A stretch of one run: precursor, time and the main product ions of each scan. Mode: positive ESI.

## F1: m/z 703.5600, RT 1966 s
strong (>30%): 184.033
medium (5-30%): 185.017 186.023 685.548

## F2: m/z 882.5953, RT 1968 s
strong (>30%): 622.500 795.589 864.744
medium (5-30%): 184.082 282.934 287.055 600.491 621.539 623.653 625.635 683.617 697.649 796.537 797.684 822.618 836.615 843.690 865.587
weak (<5%): 578.353 627.641 753.750 781.603

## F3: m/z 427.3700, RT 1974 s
strong (>30%): 185.089 315.221
medium (5-30%): 203.085 269.171 287.199 297.175 341.210
weak (<5%): 128.989

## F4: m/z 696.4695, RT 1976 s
strong (>30%): 516.495 534.510
medium (5-30%): 504.561 518.518 640.414 679.452
weak (<5%): 262.209

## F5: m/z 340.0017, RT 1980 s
strong (>30%): 304.287 322.297
medium (5-30%): 95.093 121.048 135.074 247.216 265.229 276.036 283.202 305.275 321.277 323.300
weak (<5%): 81.079 97.069 109.115 149.085 241.218 248.162 255.226 262.912 266.197 284.135

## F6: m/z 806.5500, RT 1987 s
strong (>30%): 184.006
medium (5-30%): 184.992 186.005 606.596 607.602 621.576 665.550 788.561
weak (<5%): 480.373 605.558

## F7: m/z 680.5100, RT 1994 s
strong (>30%): 184.023 624.401 662.453
medium (5-30%): 185.027 185.998 568.338 606.429 623.436
weak (<5%): 625.126

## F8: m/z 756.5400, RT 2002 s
strong (>30%): 184.001
medium (5-30%): 184.975 185.987 615.519 697.483
weak (<5%): 255.231 738.560

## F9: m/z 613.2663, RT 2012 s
strong (>30%): 239.193 596.189
medium (5-30%): 339.947

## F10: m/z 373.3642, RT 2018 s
strong (>30%): 93.052 355.317
medium (5-30%): 281.243 317.182 357.053
weak (<5%): 316.322 356.172

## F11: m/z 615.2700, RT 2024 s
strong (>30%): 598.267
medium (5-30%): 239.189 240.175 241.231 327.300 341.216 341.981 559.445 597.492 607.292
weak (<5%): 328.364 340.089 555.545 596.516

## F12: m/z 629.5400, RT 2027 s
strong (>30%): 341.279 342.276
medium (5-30%): 267.220 271.196 289.199 343.284 345.251 611.423
weak (<5%): 163.176 175.093 203.124 327.218 555.521 573.436

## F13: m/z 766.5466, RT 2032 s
strong (>30%): 184.010 625.532 679.478 748.558
medium (5-30%): 185.008 375.237 377.297 403.264 623.534 624.482 668.500 706.481 707.529 749.537
weak (<5%): 364.303 392.261 406.311 581.648 607.560 626.433

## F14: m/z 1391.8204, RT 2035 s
strong (>30%): 701.619 707.085 714.704 730.855 747.514 763.153 875.600 887.673 1317.045 1334.156 1362.862 1376.202
medium (5-30%): 403.030 662.605 677.597 688.656 704.606 716.555 744.690 841.608

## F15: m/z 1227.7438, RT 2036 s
strong (>30%): 520.577 844.663 1006.693 1024.730 1209.779
medium (5-30%): 366.076 538.676 694.319 741.702 752.807 753.660 862.691 900.662 903.800 912.270 929.455 968.717 1008.698 1046.694 1064.711 1065.764 1164.820

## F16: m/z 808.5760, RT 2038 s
strong (>30%): 183.994 650.417 790.568
medium (5-30%): 482.345 537.349 621.423 649.443 666.447 667.506 678.483
weak (<5%): 184.972 623.530 648.421 749.470 762.590 791.533

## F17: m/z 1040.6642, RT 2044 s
strong (>30%): 1022.687
medium (5-30%): 536.510 554.591 860.615 1040.677
weak (<5%): 698.649 878.592

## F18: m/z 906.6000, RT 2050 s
strong (>30%): 646.591 888.596 893.236
medium (5-30%): 282.928 307.239 345.221 471.321 561.551 635.592 645.885 648.393 674.295 721.598 747.766 748.638 766.810 808.628 819.597 821.556 877.661 885.728 889.520

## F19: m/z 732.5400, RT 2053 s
strong (>30%): 184.028
medium (5-30%): 185.030 186.014

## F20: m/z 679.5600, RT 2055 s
strong (>30%): 184.012 623.410 661.441
medium (5-30%): 185.011 185.997 567.343 605.377
weak (<5%): 607.416 662.458

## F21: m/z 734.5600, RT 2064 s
strong (>30%): 184.004
medium (5-30%): 184.961 480.343 549.479 593.510 691.451 716.546
weak (<5%): 186.010

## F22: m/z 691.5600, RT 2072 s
strong (>30%): 184.026 185.006
medium (5-30%): 185.996 673.556

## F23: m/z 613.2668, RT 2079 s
strong (>30%): 239.164 596.158
medium (5-30%): 339.955 557.335
weak (<5%): 327.257

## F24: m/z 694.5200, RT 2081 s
strong (>30%): 184.022 185.029
medium (5-30%): 186.034 336.190 337.264 638.328 676.504
weak (<5%): 359.295 570.457

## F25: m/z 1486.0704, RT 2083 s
strong (>30%): 730.529 756.565
medium (5-30%): 705.690 744.565 770.667 913.667
weak (<5%): 731.519 782.666 939.755 1427.047

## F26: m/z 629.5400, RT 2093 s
strong (>30%): 341.275 342.265
medium (5-30%): 267.186 271.189 289.199 343.283 345.232 611.510
weak (<5%): 203.101 555.528 573.449

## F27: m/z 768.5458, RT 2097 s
strong (>30%): 184.026 627.559
medium (5-30%): 628.546 709.468 750.527
weak (<5%): 405.395 625.587 626.573 645.379 670.523 751.537

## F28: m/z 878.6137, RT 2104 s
strong (>30%): 536.569 860.611
medium (5-30%): 554.595 577.501 578.618 579.524 605.621 695.572 819.598 861.685
weak (<5%): 518.573 604.671 693.644 698.574 716.629 820.523

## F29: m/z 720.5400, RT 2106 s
strong (>30%): 183.999
medium (5-30%): 184.990 185.989 359.227 362.203 702.553 720.538

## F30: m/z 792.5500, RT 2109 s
strong (>30%): 184.012 607.591
medium (5-30%): 605.559 606.599 651.545
weak (<5%): 774.613

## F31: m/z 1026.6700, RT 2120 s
strong (>30%): 1008.765
medium (5-30%): 520.485 521.553 522.581 540.614 864.768 1009.896
weak (<5%): 702.675 845.604 935.791

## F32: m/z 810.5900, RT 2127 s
strong (>30%): 184.012 625.526
medium (5-30%): 184.998 482.357 490.387 630.747 669.546 751.543 792.586 793.502
weak (<5%): 648.629 651.451 723.580 767.427

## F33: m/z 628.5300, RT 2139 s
strong (>30%): 341.276 342.273
medium (5-30%): 269.177 611.130
weak (<5%): 203.100 270.181 343.206

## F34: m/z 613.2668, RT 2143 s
strong (>30%): 239.175 596.177
medium (5-30%): 327.233 339.940 557.387

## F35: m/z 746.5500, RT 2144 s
strong (>30%): 184.002
medium (5-30%): 184.987 186.003 359.218 386.302 388.221 605.529 728.529
weak (<5%): 362.246

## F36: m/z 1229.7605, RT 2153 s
strong (>30%): 540.609 864.689 1026.759
medium (5-30%): 366.264 522.623 541.600 690.528 702.625 743.677 829.710 905.588 1067.701 1082.681 1173.641 1205.777 1211.822 1213.206
weak (<5%): 885.586 903.005 988.348 1138.970 1180.951

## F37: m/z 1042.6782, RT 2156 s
strong (>30%): 556.529 880.726
medium (5-30%): 538.590 718.683 1024.790
weak (<5%): 557.354

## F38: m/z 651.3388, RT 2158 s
strong (>30%): 295.227 321.983 595.370 634.243
medium (5-30%): 277.245
weak (<5%): 184.032 341.271 539.307 632.772

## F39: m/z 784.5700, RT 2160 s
strong (>30%): 184.003
medium (5-30%): 184.999 186.003 643.542 766.581
weak (<5%): 599.617 725.536

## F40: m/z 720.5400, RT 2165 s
strong (>30%): 184.004 336.176 385.274
medium (5-30%): 185.005 186.002 362.254 364.221 702.600
weak (<5%): 357.276 579.548

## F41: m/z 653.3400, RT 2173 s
strong (>30%): 295.252 636.219
medium (5-30%): 296.251 297.250 321.986 322.985 324.008 341.286 596.342 597.343 634.811
weak (<5%): 277.260

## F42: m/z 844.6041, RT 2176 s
strong (>30%): 264.221 502.499 520.518 659.609
medium (5-30%): 504.534 521.536 682.574
weak (<5%): 490.524 503.515 505.311 660.256 826.654

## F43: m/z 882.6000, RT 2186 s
strong (>30%): 184.021 622.514
medium (5-30%): 282.987 621.577 623.648 795.512 864.708
weak (<5%): 697.459 822.654 846.886 865.654

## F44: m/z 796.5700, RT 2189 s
strong (>30%): 184.041
medium (5-30%): 185.029 186.030 436.336 459.282 655.582 778.591
weak (<5%): 523.561 611.676 779.593

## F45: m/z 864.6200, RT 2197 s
strong (>30%): 846.649
medium (5-30%): 520.529 521.515 522.537 540.547 679.642
weak (<5%): 539.522

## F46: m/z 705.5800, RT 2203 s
strong (>30%): 184.032 185.029
medium (5-30%): 186.016 687.590

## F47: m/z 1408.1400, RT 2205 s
strong (>30%): 703.604 704.597 705.601 887.661 888.668
medium (5-30%): 718.626 886.670

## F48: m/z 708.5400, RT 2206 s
strong (>30%): 184.009 184.991
medium (5-30%): 186.010 350.193

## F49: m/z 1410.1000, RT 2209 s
strong (>30%): 703.579 704.575 706.569 707.557 889.633 890.627
medium (5-30%): 705.623 720.682 721.561
weak (<5%): 717.655 888.718

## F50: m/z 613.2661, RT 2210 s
strong (>30%): 557.375 596.208
medium (5-30%): 239.186 339.971 501.323 595.351

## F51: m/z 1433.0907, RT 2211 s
strong (>30%): 703.623 730.583 913.625
medium (5-30%): 744.600
weak (<5%): 717.669 914.669

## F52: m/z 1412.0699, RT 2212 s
strong (>30%): 706.563
medium (5-30%): 704.586 705.613 707.567 708.539 720.566 889.607 890.633 891.616 892.625

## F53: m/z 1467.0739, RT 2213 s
strong (>30%): 703.525 764.569 947.592
medium (5-30%): 706.520 707.565 758.583 760.638 761.574 762.560 763.629 778.898 946.730
weak (<5%): 685.523 704.614 733.701 734.759 735.411 759.594 773.183 788.798 886.658

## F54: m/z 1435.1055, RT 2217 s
strong (>30%): 703.595 732.560 915.634
medium (5-30%): 731.666 746.575 914.744
weak (<5%): 704.570 717.596

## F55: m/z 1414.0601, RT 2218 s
strong (>30%): 706.576 707.559 708.557
medium (5-30%): 720.559 721.567 722.570 890.648 891.639 1355.012

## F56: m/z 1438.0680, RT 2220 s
strong (>30%): 706.568 732.582
medium (5-30%): 704.581 705.574 720.573 733.575 734.582 746.544 889.666 915.707 916.630 917.700 918.729 1379.039
weak (<5%): 703.573 707.683 731.537

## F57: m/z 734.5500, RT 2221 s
strong (>30%): 184.015
medium (5-30%): 184.995 185.999 376.320

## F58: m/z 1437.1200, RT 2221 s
strong (>30%): 703.690 704.602 705.616 732.589 733.575 734.584 915.655 916.661 917.633
medium (5-30%): 706.595 707.549 730.615 731.619 747.667 748.706
weak (<5%): 686.799 744.680 746.715

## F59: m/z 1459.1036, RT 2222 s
strong (>30%): 703.568 756.555 939.622
medium (5-30%): 770.611
weak (<5%): 717.653

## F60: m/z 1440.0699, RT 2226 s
strong (>30%): 706.543 707.567 708.544 732.562 733.575 734.577
medium (5-30%): 721.666 722.647 746.618 747.551 748.685 890.751 916.797 917.676 1381.166
weak (<5%): 720.713 735.633 889.735

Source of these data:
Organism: Homo sapiens
Mass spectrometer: LTQ Orbitrap Velos
Preparation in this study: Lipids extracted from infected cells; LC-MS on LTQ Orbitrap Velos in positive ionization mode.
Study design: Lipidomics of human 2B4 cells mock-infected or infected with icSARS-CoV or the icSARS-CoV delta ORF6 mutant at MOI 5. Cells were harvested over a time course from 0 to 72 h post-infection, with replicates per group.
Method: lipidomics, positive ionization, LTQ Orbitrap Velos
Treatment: mock infection
Material: cells
Time: 60 h post-infection
Dose: MOI 5
Strain: 2B4
Title: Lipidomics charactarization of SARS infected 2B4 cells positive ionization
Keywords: proteomics
Accession: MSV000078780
